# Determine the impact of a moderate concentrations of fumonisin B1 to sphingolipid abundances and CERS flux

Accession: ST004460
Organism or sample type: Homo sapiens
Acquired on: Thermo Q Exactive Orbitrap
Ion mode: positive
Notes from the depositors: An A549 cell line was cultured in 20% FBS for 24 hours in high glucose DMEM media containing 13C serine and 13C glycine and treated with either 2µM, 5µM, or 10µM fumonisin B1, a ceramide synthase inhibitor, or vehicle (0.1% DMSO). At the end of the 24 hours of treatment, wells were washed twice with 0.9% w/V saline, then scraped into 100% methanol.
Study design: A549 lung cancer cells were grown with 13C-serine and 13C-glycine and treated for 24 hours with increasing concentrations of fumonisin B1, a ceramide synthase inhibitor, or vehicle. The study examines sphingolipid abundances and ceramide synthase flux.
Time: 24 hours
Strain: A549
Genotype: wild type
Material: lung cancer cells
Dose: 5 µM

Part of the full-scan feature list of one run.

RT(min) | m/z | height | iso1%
12.94 | 762.636 | 3.6e5 | 49
12.94 | 1649.349 | 2.7e5 | -
12.94 | 749.591 | 2.1e5 | -
12.94 | 1569.264 | 2.0e5 | -
12.94 | 748.543 | 1.8e5 | -
12.94 | 1148.791 | 1.5e5 | -
12.95 | 698.255 | 1.0e6 | -
12.95 | 1234.026 | 2.9e5 | 87
12.95 | 600.520 | 2.4e5 | -
12.95 | 697.669 | 1.9e5 | -
12.95 | 846.705 | 1.8e5 | -
12.95 | 1077.310 | 1.7e5 | -
12.96 | 868.670 | 1.1e6 | -
12.96 | 821.734 | 8.5e5 | -
12.96 | 1600.346 | 3.3e5 | 118
12.96 | 870.635 | 3.0e5 | -
12.96 | 860.697 | 3.0e5 | -
12.96 | 1593.266 | 2.5e5 | 94
12.96 | 399.251 | 2.1e5 | -
12.96 | 1230.503 | 1.8e5 | 155
12.96 | 1605.312 | 1.6e5 | -
12.97 | 796.666 | 1.2e6 | 55
12.97 | 506.530 | 8.9e5 | 38
12.97 | 1626.365 | 8.4e5 | 119
12.97 | 1369.385 | 6.9e5 | 101
12.97 | 1650.354 | 4.5e5 | 82
12.97 | 889.650 | 4.1e5 | -
12.97 | 636.620 | 3.9e5 | -
12.97 | 1635.421 | 3.1e5 | 111
12.97 | 837.172 | 2.8e5 | -
12.97 | 589.519 | 2.7e5 | -
12.97 | 760.621 | 2.5e5 | -
12.97 | 778.599 | 2.4e5 | -
12.97 | 1245.516 | 2.3e5 | -
12.97 | 1648.347 | 2.3e5 | -
12.97 | 624.557 | 1.9e5 | -
12.97 | 836.595 | 1.5e5 | -
12.97 | 426.319 | 1.4e5 | -
12.98 | 851.641 | 1.4e6 | 65
12.98 | 1368.383 | 4.7e5 | -
12.98 | 634.613 | 4.1e5 | 49
12.98 | 828.589 | 3.0e5 | -
12.98 | 1243.008 | 2.6e5 | 182
12.98 | 776.594 | 2.1e5 | -
12.98 | 362.217 | 1.6e5 | -
12.98 | 559.494 | 1.6e5 | -
12.99 | 1233.022 | 3.2e5 | 80
12.99 | 1571.275 | 1.9e5 | -
12.99 | 1242.007 | 1.9e5 | -
13.00 | 1462.302 | 3.9e5 | 128
13.00 | 792.568 | 1.9e5 | -
13.00 | 506.443 | 1.4e5 | -
13.00 | 591.621 | 1.3e6 | 41
13.00 | 1254.277 | 2.8e5 | 78
13.00 | 826.680 | 2.0e5 | -
13.00 | 843.696 | 1.8e5 | -
13.00 | 579.621 | 1.7e5 | -
13.01 | 608.625 | 1.7e6 | -
13.01 | 626.636 | 9.0e5 | -
13.01 | 665.598 | 4.7e5 | 43
13.01 | 1276.258 | 4.1e5 | 79
13.01 | 894.629 | 3.0e5 | -
13.01 | 1589.285 | 1.8e5 | -
13.01 | 871.637 | 1.4e5 | -
13.02 | 800.654 | 1.6e6 | 57
13.02 | 313.274 | 1.2e6 | 24
13.02 | 492.427 | 1.6e5 | -
13.03 | 633.582 | 8.6e5 | 48
13.03 | 1218.131 | 4.0e5 | 54
13.03 | 569.514 | 1.8e5 | -
13.03 | 1404.174 | 1.8e5 | 86
13.03 | 780.554 | 1.6e5 | -
13.03 | 391.284 | 1.4e5 | -
13.04 | 806.608 | 1.0e6 | 54
13.04 | 796.584 | 8.2e5 | 47
13.04 | 686.572 | 5.2e5 | 46
13.04 | 648.618 | 3.9e5 | -
13.04 | 895.633 | 3.6e5 | 54
13.04 | 855.668 | 3.6e5 | -
13.04 | 834.601 | 1.8e5 | -
13.04 | 769.593 | 1.6e5 | -
13.04 | 874.670 | 1.4e5 | -
13.05 | 811.760 | 3.0e5 | -
13.05 | 872.771 | 1.7e5 | 76
13.06 | 792.708 | 3.2e5 | -
13.06 | 669.546 | 2.2e5 | -
13.06 | 607.470 | 2.0e5 | -
13.07 | 918.850 | 2.3e5 | -
13.07 | 920.647 | 1.7e5 | 66
13.07 | 818.565 | 1.4e5 | -
13.07 | 1002.850 | 1.8e5 | -
13.07 | 766.574 | 1.6e5 | -
13.08 | 893.626 | 4.1e5 | -
13.09 | 866.724 | 9.7e5 | 64
13.09 | 940.740 | 6.1e5 | 65
13.09 | 891.821 | 5.8e5 | 32
13.09 | 854.665 | 5.6e5 | -
13.09 | 910.787 | 4.3e5 | 57
13.09 | 602.588 | 3.0e5 | -
13.09 | 601.487 | 2.9e5 | -
